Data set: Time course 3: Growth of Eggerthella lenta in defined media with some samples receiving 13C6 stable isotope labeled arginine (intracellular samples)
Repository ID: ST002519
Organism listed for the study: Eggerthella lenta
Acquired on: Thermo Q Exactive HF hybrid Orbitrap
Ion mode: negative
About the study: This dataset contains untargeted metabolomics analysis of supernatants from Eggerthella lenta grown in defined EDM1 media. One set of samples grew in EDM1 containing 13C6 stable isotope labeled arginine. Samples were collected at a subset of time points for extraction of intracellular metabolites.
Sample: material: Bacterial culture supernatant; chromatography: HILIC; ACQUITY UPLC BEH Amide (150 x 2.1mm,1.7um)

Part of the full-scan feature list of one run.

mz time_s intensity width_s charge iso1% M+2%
265.148 67 1.2e5 4 - - -
159.870 67 1.1e5 2 - - -
326.037 67 4.6e4 3 - - -
98.907 67 3.9e4 6 - - -
84.009 67 3.4e4 7 - - -
165.056 67 2.9e4 6 - - -
184.890 67 2.7e4 18 - - -
298.943 67 2.7e4 7 - - -
96.009 67 2.7e4 30 - - -
136.040 67 2.5e4 9 - - -
110.934 67 2.4e4 5 - - -
89.005 67 2.0e4 12 - - -
100.905 67 1.9e4 6 - - -
192.890 67 1.9e4 16 - - -
150.002 67 1.8e4 5 - - -
146.927 67 1.4e4 8 - - -
129.056 68 2.2e5 7 1 7 10
130.051 68 2.0e5 8 1 11 -
325.185 68 2.0e5 3 - - -
102.020 68 1.7e5 6 - - -
210.867 68 1.6e5 3 - - -
233.930 68 1.5e5 8 - - -
156.013 68 1.4e5 10 - - -
292.897 68 1.4e5 3 - - -
98.025 68 1.4e5 12 - - -
237.886 68 1.3e5 3 - - -
210.060 68 1.3e5 8 - - -
311.169 68 1.3e5 3 - - -
87.009 68 1.2e5 11 - - -
192.067 68 1.2e5 8 - - -
265.877 68 1.2e5 3 - - -
100.961 68 8.8e4 3 - - -
115.040 68 7.9e4 12 - - -
294.897 68 7.7e4 3 - - -
275.880 68 6.5e4 8 - - -
75.009 68 5.9e4 7 - - -
212.864 68 5.8e4 3 - - -
66.010 68 5.3e4 3 - - -
183.848 68 4.9e4 3 - - -
102.934 68 4.8e4 7 - - -
285.909 68 4.7e4 7 - - -
333.839 68 4.6e4 3 - - -
275.906 68 4.5e4 11 - - -
129.019 68 4.5e4 6 - - -
131.071 68 4.1e4 9 - - -
119.035 68 3.8e4 7 - - -
133.067 68 3.7e4 7 - - -
172.098 68 3.7e4 11 - - -
267.874 68 3.4e4 6 - - -
351.868 68 3.2e4 7 - - -
126.905 68 3.1e4 2 - - -
186.002 68 2.5e4 6 - - -
143.939 68 2.5e4 13 - - -
112.040 68 2.5e4 10 - - -
277.877 68 2.5e4 8 - - -
131.035 68 2.3e4 5 - - -
133.051 68 2.1e4 8 - - -
146.046 68 2.1e4 11 - - -
155.046 68 2.1e4 10 - - -
122.025 68 2.0e4 9 - - -
147.927 68 1.8e4 10 - - -
164.035 68 1.8e4 7 - - -
191.000 68 1.5e4 12 - - -
123.020 68 1.4e4 5 - - -
201.933 68 1.4e4 41 - - -
130.944 68 1.6e5 6 - - -
265.851 68 1.3e5 5 - - -
267.848 68 9.5e4 4 - - -
261.893 68 7.9e4 6 - - -
221.843 68 6.1e4 10 - - -
263.890 68 5.0e4 5 - - -
99.009 68 4.4e4 12 - - -
256.822 68 3.9e4 8 - - -
184.007 68 3.4e4 9 - - -
187.098 68 3.4e4 3 - - -
114.020 68 2.9e4 11 - - -
178.051 68 2.0e4 8 - - -
185.093 68 1.6e4 7 - - -
125.036 68 1.4e4 21 - - -
259.816 69 1.5e5 5 - - -
151.040 69 1.1e5 4 - - -
219.846 69 9.6e4 5 - - -
282.841 69 9.2e4 5 - - -
224.827 69 8.3e4 8 - - -
284.838 69 4.9e4 6 - - -
297.870 69 2.9e4 8 - - -
110.976 69 2.8e4 10 - - -
246.895 69 2.7e4 5 - - -
258.819 69 2.6e4 10 - - -
220.873 69 2.0e4 7 - - -
201.802 69 1.5e4 4 - - -
271.835 69 1.4e4 4 - - -
240.902 70 2.1e5 8 - - -
197.808 70 1.9e5 5 - - -
195.811 70 1.8e5 5 - - -
222.830 70 1.1e5 4 - - -
247.892 70 1.1e5 6 - - -
199.805 70 1.0e5 5 - - -
218.876 70 7.2e4 7 - - -
213.884 70 7.2e4 10 - - -
134.047 70 7.1e4 41 - - -
244.897 70 5.9e4 7 - - -
228.070 70 5.8e4 27 - - -
188.862 70 5.5e4 72 - - -
91.020 70 5.3e4 4 - - -
315.834 70 4.8e4 9 - - -
123.009 70 4.5e4 14 - - -
217.878 70 4.1e4 8 - - -
317.830 70 3.2e4 8 - - -
118.030 70 3.1e4 19 - - -
112.004 70 2.7e4 6 - - -
60.975 70 2.5e4 6 - - -
91.000 70 2.2e4 5 - - -
60.976 70 1.8e4 6 - - -
131.944 70 1.7e4 4 - - -
247.899 70 1.7e4 4 - - -
186.114 70 1.7e4 10 - - -
189.906 70 1.6e4 51 - - -
158.046 70 1.4e4 6 - - -
141.868 70 2.0e5 73 - - -
118.051 70 1.6e5 19 - - -
186.898 70 1.2e5 9 - - -
214.145 70 1.1e5 4 - - -
159.086 70 3.2e4 12 - - -
126.020 70 1.7e4 16 - - -
189.812 70 1.4e4 5 - - -
110.025 71 2.8e4 16 - - -
370.839 71 2.5e4 4 - - -
187.813 71 2.4e4 14 - - -
91.007 71 1.7e4 8 - - -
170.884 72 1.5e5 8 - - -
122.894 72 1.4e5 8 - - -
143.865 72 1.2e5 72 - - -
161.914 72 6.2e4 7 - - -
353.849 72 5.4e4 7 - - -
149.913 72 4.5e4 8 - - -
211.915 72 4.1e4 8 - - -
166.892 72 4.0e4 8 - - -
383.848 72 3.1e4 9 - - -
326.830 72 2.7e4 8 - - -
212.084 72 2.5e4 9 - - -
91.005 72 2.3e4 4 - - -
165.909 72 2.1e4 5 - - -
388.842 72 2.0e4 12 - - -
213.917 73 6.2e4 8 - - -
124.891 73 4.6e4 10 - - -
193.911 73 3.3e4 5 - - -
190.919 73 3.0e4 26 - - -
403.831 73 2.2e4 5 - - -
347.872 73 1.9e4 31 - - -
103.949 73 1.8e4 7 - - -
145.070 73 1.6e4 9 - - -
218.882 73 1.5e4 4 - - -
367.858 73 1.3e4 4 - - -
195.103 73 2.2e5 3 1 12 -
190.977 73 5.9e4 6 - - -
146.970 73 4.3e4 5 - - -
178.916 73 2.2e4 9 - - -
282.976 74 1.4e5 2 - - -
136.910 74 1.2e5 6 - - -
293.176 74 9.3e4 5 1 19 -
129.976 74 6.7e4 5 - - -
205.923 74 4.8e4 6 - - -
216.884 74 4.4e4 6 - - -
192.933 74 3.4e4 26 - - -
173.104 74 3.4e4 24 - - -
263.973 74 2.8e4 3 - - -
178.904 74 1.7e4 6 - - -
122.976 74 1.7e4 7 - - -
110.934 74 1.6e4 6 - - -
128.960 74 2.4e5 23 - - -
140.986 74 2.3e5 5 - - -
180.900 74 2.2e5 7 - - -
240.911 74 2.2e5 5 - - -
163.929 74 2.2e5 7 - - -
197.890 74 2.0e5 58 - - -
91.055 74 1.9e5 4 - - -
164.072 74 1.5e5 17 - - -
117.929 74 1.4e5 7 - - -
109.030 74 1.2e5 25 - - -
215.881 74 1.1e5 9 - - -
103.920 74 7.8e4 8 - - -
165.023 74 7.5e4 7 - - -
199.887 74 6.9e4 43 - - -
182.897 74 6.5e4 7 - - -
187.929 74 5.8e4 14 - - -
174.956 74 5.5e4 8 - - -
114.934 74 5.3e4 10 - - -
153.900 74 4.7e4 57 - - -
188.895 74 4.2e4 9 - - -
145.950 74 3.8e4 5 - - -
190.938 74 3.6e4 12 - - -
138.907 74 3.5e4 8 - - -
206.922 74 3.0e4 9 - - -
95.025 74 2.8e4 40 - - -
253.944 74 2.8e4 6 - - -
92.920 74 2.7e4 8 - - -
340.837 74 2.6e4 30 - - -
276.018 74 2.6e4 8 - - -
203.104 74 2.5e4 16 - - -
